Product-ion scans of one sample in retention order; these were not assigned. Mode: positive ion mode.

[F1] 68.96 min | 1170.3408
#ProductMz abundance
532.841 500
560.422 296
584.485 242
596.700 1000
787.441 580
811.026 274
915.055 253
927.286 422
1109.038 387
1153.654 968

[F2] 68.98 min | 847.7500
#ProductMz abundance
184.066 139
547.572 89
548.570 187
549.573 265
550.602 193
574.632 307
575.630 620
576.621 495
812.961 107
830.892 1000

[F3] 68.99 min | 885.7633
#ProductMz abundance
601.866 71
602.872 69
603.717 71
701.870 88
826.650 78
829.051 66
851.119 104
868.066 221
869.046 1000
869.868 500

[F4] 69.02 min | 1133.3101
#ProductMz abundance
356.224 483
357.193 773
429.116 595
430.265 718
431.238 1000
432.241 545
553.917 369
580.834 602
1115.101 415
1116.325 793

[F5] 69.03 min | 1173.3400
#ProductMz abundance
532.601 1000
546.622 685
562.522 358
566.651 541
567.541 316
568.458 442
610.568 289
1083.514 282
1155.289 381
1156.697 691

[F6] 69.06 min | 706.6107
#ProductMz abundance
184.108 160
305.353 26
367.443 1000
385.441 911
580.610 21
592.810 19
671.820 197
687.957 33
688.894 99
689.797 133

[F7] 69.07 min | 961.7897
#ProductMz abundance
830.938 112
875.000 64
901.984 75
903.000 73
926.047 149
926.990 430
929.245 56
943.073 155
944.017 506
944.961 1000

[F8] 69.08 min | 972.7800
#ProductMz abundance
625.673 388
626.671 744
627.657 426
649.660 220
650.660 368
651.663 316
652.658 140
674.619 133
954.973 705
955.911 1000

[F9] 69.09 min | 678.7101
#ProductMz abundance
564.714 62
565.757 158
578.875 27
618.874 47
620.816 26
643.827 125
649.761 26
660.822 835
661.754 1000
662.526 30

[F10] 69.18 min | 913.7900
#ProductMz abundance
573.737 168
599.706 122
601.734 159
629.753 107
853.950 511
856.075 103
878.047 112
895.225 255
896.126 1000
897.037 556

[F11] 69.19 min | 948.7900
#ProductMz abundance
599.647 93
600.660 161
601.629 116
649.644 102
650.669 266
651.682 249
652.679 54
913.993 53
930.937 377
931.921 1000

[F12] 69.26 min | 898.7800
#ProductMz abundance
598.795 39
599.786 176
600.702 391
601.657 291
602.684 30
603.686 18
862.922 32
863.984 46
881.102 917
881.914 1000

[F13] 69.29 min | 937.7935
#ProductMz abundance
460.458 329
605.772 274
636.666 513
638.842 211
639.583 364
664.704 264
877.720 417
918.999 292
920.027 1000
921.043 417

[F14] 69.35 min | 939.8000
#ProductMz abundance
599.662 286
641.622 179
685.368 122
879.986 1000
880.916 107
894.102 120
904.093 119
921.274 386
922.073 810
922.979 143

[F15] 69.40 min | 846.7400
#ProductMz abundance
184.121 104
549.634 179
550.643 257
551.643 236
572.633 125
573.639 215
574.633 138
575.636 214
811.898 114
829.908 1000

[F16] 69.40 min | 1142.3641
#ProductMz abundance
281.085 647
295.273 1000
369.209 873
443.317 202
557.580 150
591.542 161
1082.243 144
1124.180 377
1125.022 147
1125.630 241

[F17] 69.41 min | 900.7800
#ProductMz abundance
599.682 50
600.645 105
601.688 179
602.687 197
603.706 147
604.730 33
621.648 105
865.874 45
882.959 61
883.944 1000

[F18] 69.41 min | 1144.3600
#ProductMz abundance
281.112 319
282.117 210
295.157 685
296.160 264
297.150 335
369.125 1000
370.233 445
371.257 400
1126.219 216
1127.291 301

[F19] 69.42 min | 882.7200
#ProductMz abundance
561.580 1000
563.647 176
585.628 113
599.642 251
600.615 188
601.619 203
602.712 151
623.663 192
864.868 247
865.865 873

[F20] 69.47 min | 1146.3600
#ProductMz abundance
295.169 859
296.179 458
297.122 357
369.211 627
370.151 598
371.080 792
507.447 342
552.730 329
1128.105 1000
1129.280 772

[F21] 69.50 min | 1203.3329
#ProductMz abundance
281.070 536
341.134 477
355.133 588
356.153 307
429.129 1000
430.224 368
431.243 432
503.207 559
1186.283 359
1187.362 362

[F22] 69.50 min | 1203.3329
#ProductMz abundance
281.211 425
341.161 411
355.168 710
356.243 302
429.189 1000
430.158 610
503.250 486
504.218 285
1185.274 108
1186.289 290

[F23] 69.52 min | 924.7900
#ProductMz abundance
577.637 91
578.642 82
600.635 87
601.629 83
625.624 75
626.684 169
627.659 173
889.943 51
907.151 148
907.938 1000

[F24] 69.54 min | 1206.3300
#ProductMz abundance
281.143 421
355.075 457
357.135 415
429.226 534
430.189 489
431.128 1000
504.138 475
505.278 766
506.230 289
1189.418 645

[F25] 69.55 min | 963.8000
#ProductMz abundance
575.633 151
599.711 219
832.895 141
850.810 253
903.849 152
927.964 271
928.908 255
944.981 158
945.996 1000
947.027 591

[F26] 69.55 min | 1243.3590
#ProductMz abundance
608.602 190
614.677 125
616.535 1000
617.731 255
636.661 586
640.658 112
641.767 145
682.592 143
1183.075 126
1225.437 359

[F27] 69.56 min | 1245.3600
#ProductMz abundance
596.497 73
610.629 68
616.457 124
642.605 83
895.027 91
963.744 153
1125.159 79
1227.615 101
1228.279 78
1245.362 1000

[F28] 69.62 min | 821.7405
#ProductMz abundance
521.596 115
522.599 372
523.593 373
548.648 347
549.643 628
550.622 914
551.592 1000
576.641 331
577.637 446
805.876 393

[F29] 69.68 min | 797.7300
#ProductMz abundance
497.580 282
522.596 499
523.575 968
524.578 1000
525.594 552
526.571 460
550.627 442
551.606 816
552.610 773
780.839 329

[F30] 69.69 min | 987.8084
#ProductMz abundance
663.671 105
730.673 103
731.644 105
927.994 110
943.108 151
952.689 298
956.076 138
969.082 358
970.056 1000
970.940 466

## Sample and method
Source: Mus musculus; MERS coronavirus
Mass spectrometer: LTQ Orbitrap Velos
Material: lung
Method: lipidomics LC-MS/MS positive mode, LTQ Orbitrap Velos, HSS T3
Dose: 5x10^4 pfu
Treatment: icMERS-CoV MA1 infection, 5x10^4 pfu
Time: day 2
Strain: C57BL/6J-hDPP4
Project: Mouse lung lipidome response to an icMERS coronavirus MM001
